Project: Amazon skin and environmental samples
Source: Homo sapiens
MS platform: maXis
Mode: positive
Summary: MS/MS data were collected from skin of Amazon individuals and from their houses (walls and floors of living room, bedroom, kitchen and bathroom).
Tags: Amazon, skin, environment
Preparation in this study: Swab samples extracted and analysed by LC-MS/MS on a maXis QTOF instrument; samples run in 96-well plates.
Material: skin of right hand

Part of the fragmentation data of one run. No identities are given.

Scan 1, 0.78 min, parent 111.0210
87.0068 <100>
97.0115 <48>
98.0087 <45>
99.0141 <40>
99.0787 <8>
100.0105 <31>

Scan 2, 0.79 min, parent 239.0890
109.0988 <10>
137.1286 <11>
138.0987 <10>
151.0951 <12>
170.9734 <25>
174.9936 <7>
179.0722 <10>
181.0826 <13>
182.0856 <12>
183.0230 <13>
185.1079 <10>
193.9998 <10>
200.2012 <15>
212.2416 <6>
214.9261 <5>
221.0310 <8>
222.1081 <16>
239.0901 <100>

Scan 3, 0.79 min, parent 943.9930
229.0288 <29>
308.0164 <25>
325.1453 <19>
333.1375 <19>
417.1696 <22>
508.8204 <25>
519.1096 <22>
557.0233 <23>
599.0287 <21>
610.9252 <20>
626.8946 <18>
700.8036 <18>
702.7786 <18>
719.1044 <22>
826.8736 <19>
863.1341 <22>
928.3879 <25>
943.9934 <100>

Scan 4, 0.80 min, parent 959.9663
240.8814 <24>
241.1055 <26>
261.0007 <20>
269.0884 <22>
365.0919 <21>
472.3542 <19>
509.5152 <22>
560.8391 <18>
566.9761 <15>
578.8577 <17>
621.0046 <17>
655.9890 <27>
688.4275 <21>
783.6638 <17>
789.9930 <17>
867.7300 <17>
922.6656 <17>
959.9672 <100>

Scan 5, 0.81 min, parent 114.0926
95.0477 <8>
96.9605 <8>
97.0643 <9>
114.0930 <100>

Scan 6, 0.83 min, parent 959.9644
239.0799 <29>
243.0988 <34>
293.1111 <21>
298.0121 <18>
313.9901 <20>
428.8629 <18>
518.7560 <26>
591.0897 <17>
702.5779 <26>
712.9651 <17>
748.9737 <19>
786.9509 <25>
796.7911 <21>
804.8134 <20>
920.6080 <23>
941.4684 <17>
958.0388 <24>
959.9644 <100>

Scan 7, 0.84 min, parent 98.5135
87.0040 <46>
98.5123 <100>

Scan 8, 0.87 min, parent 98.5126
87.0040 <100>

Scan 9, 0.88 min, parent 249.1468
104.0545 <17>
121.1002 <19>
139.1073 <23>
151.0852 <13>
151.1145 <17>
161.0150 <16>
172.0943 <33>
176.1102 <26>
194.0883 <19>
207.0995 <32>
209.0302 <22>
212.0590 <16>
226.0987 <18>
230.1462 <12>
232.0955 <12>
233.1507 <12>
234.9573 <11>
249.1481 <100>

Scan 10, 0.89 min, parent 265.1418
89.0575 <50>
95.0904 <75>
110.9756 <58>
149.1342 <52>
151.0485 <56>
165.9204 <52>
167.1107 <53>
173.0894 <53>
181.0835 <54>
191.1043 <69>
192.0663 <52>
205.0798 <100>
207.0631 <55>
207.0946 <62>
208.9210 <55>
220.9598 <59>
247.0449 <49>
249.1900 <56>

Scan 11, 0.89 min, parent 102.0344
79.0222 <52>
84.9652 <46>
85.0275 <48>
88.0244 <100>
88.0455 <22>
88.0604 <9>
88.0884 <11>
100.0324 <12>

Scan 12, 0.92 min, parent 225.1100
83.0249 <50>
95.0361 <46>
98.9794 <56>
101.0610 <59>
127.9747 <39>
135.0820 <62>
141.9542 <42>
165.1250 <42>
166.0562 <57>
166.0869 <44>
171.0034 <48>
183.0122 <48>
183.9951 <57>
192.0388 <53>
207.0976 <58>
209.1606 <76>
214.0032 <43>
225.1091 <100>

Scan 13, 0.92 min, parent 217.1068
82.0136 <43>
85.1009 <32>
111.0426 <42>
115.9816 <36>
139.0394 <38>
151.9319 <40>
155.1044 <31>
157.0853 <32>
158.0813 <40>
159.0434 <46>
170.0974 <42>
173.0779 <32>
173.0934 <38>
175.9362 <37>
183.1036 <32>
193.9527 <43>
200.1674 <35>
217.1082 <100>

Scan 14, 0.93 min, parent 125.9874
84.9625 <100>
97.9910 <45>
106.0227 <94>
107.0569 <70>
107.0857 <76>
114.0245 <65>
115.0267 <74>
123.0661 <39>
124.0340 <52>

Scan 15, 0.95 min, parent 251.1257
85.0642 <18>
99.0466 <28>
105.0730 <27>
121.0674 <27>
125.0962 <22>
135.0783 <18>
141.0013 <21>
143.0435 <33>
146.0694 <21>
158.9231 <19>
183.0976 <23>
192.1490 <21>
211.0875 <27>
216.0379 <18>
219.0139 <26>
242.1142 <22>
242.1483 <22>
251.1228 <100>

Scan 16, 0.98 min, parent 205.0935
76.0795 <52>
85.0312 <45>
114.1350 <52>
118.0741 <58>
128.9888 <40>
139.9881 <56>
143.0720 <38>
146.0611 <100>
149.0202 <43>
164.0793 <42>
164.9667 <47>
176.1209 <45>
186.1440 <39>
187.0984 <38>
188.0735 <94>
188.0950 <42>
189.0764 <56>
205.0924 <68>

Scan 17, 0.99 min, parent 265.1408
107.0733 <26>
109.1071 <33>
125.1345 <23>
130.1020 <25>
138.0566 <29>
179.0748 <24>
185.1158 <37>
193.1230 <28>
205.0570 <27>
207.0597 <24>
208.0972 <27>
219.1374 <24>
221.0278 <24>
233.0718 <23>
237.1473 <30>
246.9731 <27>
248.0772 <29>
265.1409 <100>

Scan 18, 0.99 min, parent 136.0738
103.0189 <30>
109.0988 <19>
119.0894 <30>
136.0768 <100>

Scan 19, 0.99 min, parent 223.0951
109.0386 <38>
125.0611 <36>
125.0945 <44>
135.0829 <40>
137.0610 <32>
141.9597 <42>
149.0614 <31>
154.9435 <44>
159.9774 <34>
161.0806 <31>
163.1029 <43>
163.9901 <40>
165.0509 <39>
177.0507 <38>
188.1249 <41>
198.0243 <49>
200.0310 <41>
223.0962 <100>

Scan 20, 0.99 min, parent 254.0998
87.0448 <48>
109.1050 <46>
111.0824 <40>
140.0562 <60>
155.1104 <51>
161.1235 <42>
172.0980 <80>
176.0786 <41>
182.9960 <38>
190.1234 <45>
195.0990 <57>
206.0860 <48>
211.1279 <40>
219.1080 <47>
227.0923 <38>
237.1534 <40>
238.1893 <57>
254.1029 <100>

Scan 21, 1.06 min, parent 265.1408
81.0711 <30>
95.0853 <41>
97.9890 <22>
98.9734 <25>
99.1159 <23>
121.1002 <23>
146.1102 <35>
149.0226 <29>
174.9908 <23>
184.0382 <22>
205.1254 <32>
222.8789 <28>
225.1164 <25>
229.0588 <25>
246.8982 <22>
248.7791 <22>
249.1479 <22>
265.1429 <100>

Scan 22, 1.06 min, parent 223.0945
85.1027 <35>
95.0865 <34>
97.9693 <34>
120.0851 <30>
136.1223 <41>
145.1051 <27>
175.0303 <41>
182.9850 <35>
183.0444 <40>
198.1390 <33>
200.0914 <32>
203.0183 <31>
207.1319 <33>
211.1048 <38>
212.1141 <41>
213.1141 <35>
221.0338 <31>
223.0966 <100>

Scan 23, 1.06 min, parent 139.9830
82.0235 <29>
91.0307 <29>
95.0884 <19>
98.9534 <43>
99.0585 <18>
107.0816 <15>
109.0344 <21>
112.0736 <13>
116.0158 <30>
121.0408 <100>
121.9689 <23>
126.9614 <24>
127.0498 <23>
128.9842 <19>
129.8662 <10>
139.9835 <84>

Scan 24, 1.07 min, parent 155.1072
81.0711 <63>
93.0715 <60>
95.0864 <59>
99.0466 <74>
99.0684 <31>
109.1029 <76>
113.9608 <43>
127.0386 <57>
131.0288 <48>
131.9781 <66>
132.9747 <96>
135.0390 <76>
137.0214 <41>
137.1029 <77>
141.0626 <82>
155.1050 <100>

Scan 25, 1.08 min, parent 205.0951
84.9597 <21>
87.0485 <18>
111.1222 <18>
123.0771 <22>
141.0862 <18>
145.1098 <17>
146.0648 <26>
153.0882 <15>
169.0824 <25>
181.9567 <21>
183.0228 <18>
186.1369 <21>
188.0695 <100>
189.0723 <20>
193.0428 <21>
194.0855 <19>
195.1005 <17>
205.0986 <22>

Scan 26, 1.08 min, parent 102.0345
79.0173 <50>
83.0538 <46>
88.0261 <100>

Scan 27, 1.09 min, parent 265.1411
90.0527 <26>
97.0995 <21>
111.1138 <19>
133.0573 <24>
145.1003 <19>
171.0033 <18>
176.9687 <18>
183.0148 <26>
184.9887 <18>
205.0684 <26>
205.0883 <21>
205.1396 <17>
207.0946 <19>
208.1029 <22>
222.9917 <18>
239.0798 <19>
241.0387 <21>
265.1404 <100>

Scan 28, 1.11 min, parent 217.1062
97.0682 <25>
125.9877 <30>
127.0790 <23>
131.9771 <30>
155.0717 <37>
158.0838 <22>
158.1496 <28>
173.0805 <30>
174.9724 <22>
183.1036 <23>
187.0820 <30>
191.0098 <20>
195.1172 <22>
196.0903 <27>
199.1056 <24>
199.9508 <20>
201.1095 <43>
217.1063 <100>

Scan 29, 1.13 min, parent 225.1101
107.0898 <23>
113.0988 <19>
119.0178 <20>
138.0660 <30>
141.9599 <19>
143.9627 <19>
151.1146 <20>
158.1022 <20>
161.9751 <19>
167.0686 <26>
189.1352 <26>
191.1198 <15>
191.1803 <15>
194.0829 <27>
196.1461 <19>
203.0013 <19>
203.9792 <19>
225.1117 <100>

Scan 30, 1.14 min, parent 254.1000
99.0427 <21>
150.9875 <21>
163.0039 <28>
172.0975 <100>
177.1248 <21>
179.9271 <24>
194.9979 <29>
195.1016 <25>
199.1730 <28>
215.0252 <21>
215.1447 <21>
218.1087 <22>
233.0082 <28>
235.1494 <28>
235.2074 <22>
239.1415 <23>
241.1100 <21>
254.1023 <38>
